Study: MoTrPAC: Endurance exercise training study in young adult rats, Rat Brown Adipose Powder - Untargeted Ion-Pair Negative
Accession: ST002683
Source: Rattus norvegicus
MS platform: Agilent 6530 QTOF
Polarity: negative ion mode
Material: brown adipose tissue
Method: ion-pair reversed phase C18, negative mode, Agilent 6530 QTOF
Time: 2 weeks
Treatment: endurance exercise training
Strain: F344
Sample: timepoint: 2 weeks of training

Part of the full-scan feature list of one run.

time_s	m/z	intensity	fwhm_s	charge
911	656.365	4.6e3	5	-
911	593.368	4.2e3	6	-
911	643.186	3.7e3	4	-
911	629.243	3.7e3	4	-
911	558.208	3.2e3	4	-
911	1081.718	2.7e3	10	-
911	574.332	2.5e3	5	-
912	424.177	1.2e4	12	-
912	594.268	8.1e3	5	1
912	486.876	7.9e3	13	-
912	571.854	7.5e3	13	-
912	509.155	6.3e3	12	1
912	741.808	6.1e3	12	-
912	297.244	6.0e3	5	-
912	826.786	5.7e3	10	-
912	679.110	5.3e3	10	1
912	679.249	3.4e3	5	-
912	911.764	3.4e3	11	-
912	996.743	3.3e3	9	-
912	849.065	3.0e3	9	-
912	764.228	2.9e3	4	-
912	764.087	2.7e3	11	-
912	471.263	2.7e3	29	-
913	438.268	1.2e4	5	1
913	231.943	4.8e3	13	-
913	593.303	4.4e3	4	-
913	367.232	3.7e3	17	-
914	716.256	1.2e4	5	1
914	801.234	8.4e3	5	1
914	886.212	6.0e3	5	-
914	570.325	4.7e3	7	1
914	1056.167	4.4e3	4	-
914	502.294	4.2e3	7	-
914	971.188	4.0e3	5	-
914	398.328	3.8e3	5	-
914	316.921	3.7e3	13	-
914	923.653	3.5e3	5	-
914	205.083	3.2e3	6	-
914	692.315	3.1e3	5	-
914	568.323	2.7e3	5	-
914	1141.146	2.6e3	4	-
915	563.272	9.5e3	4	1
915	753.291	9.0e3	5	1
915	458.349	8.7e3	6	1
915	425.257	8.2e3	5	1
915	604.363	7.5e3	6	-
915	838.269	6.9e3	4	-
915	461.324	6.8e3	5	1
915	549.320	6.3e3	6	1
915	923.246	4.8e3	4	-
915	543.325	4.5e3	6	-
915	648.249	4.5e3	5	-
915	544.283	4.3e3	17	-
915	733.226	4.1e3	4	-
915	713.353	3.6e3	5	-
915	161.093	3.5e3	6	-
915	1008.225	3.1e3	4	-
915	684.409	3.0e3	6	1
915	383.222	3.0e3	4	-
915	673.368	2.9e3	5	1
915	818.202	2.8e3	4	-
915	386.195	2.8e3	5	-
916	585.305	1.2e4	6	-
916	687.384	9.3e3	5	1
916	460.284	6.2e3	4	-
916	528.474	4.5e3	16	1
916	469.284	4.1e3	6	-
916	665.340	3.4e3	5	-
916	662.367	3.1e3	5	-
917	1078.668	8.8e3	5	1
917	622.233	7.9e3	5	1
917	1019.650	6.4e3	5	1
917	973.626	5.4e3	4	-
917	707.211	4.5e3	4	-
917	515.275	4.2e3	7	1
917	529.316	3.5e3	4	-
917	792.188	3.2e3	4	-
917	633.352	2.8e3	5	-
917	1041.631	2.7e3	4	1
917	521.308	2.6e3	6	-
918	1032.588	9.5e3	5	1
918	534.281	7.7e3	6	-
918	362.195	6.4e3	5	-
918	359.220	4.3e3	5	-
918	1117.566	4.0e3	5	1
918	385.271	3.6e3	5	-
918	814.258	2.9e3	8	-
918	905.565	2.9e3	7	1
919	143.991	4.7e3	34	-
919	530.303	4.6e3	5	-
919	437.290	4.2e3	4	-
919	382.296	4.1e3	6	-
919	820.515	3.9e3	10	-
919	721.326	3.7e3	8	-
919	724.302	3.6e3	7	1
919	718.353	3.2e3	6	1
920	540.332	8.6e3	6	1
920	455.410	7.0e3	4	-
920	1134.657	6.3e3	5	1
920	807.508	4.1e3	6	1
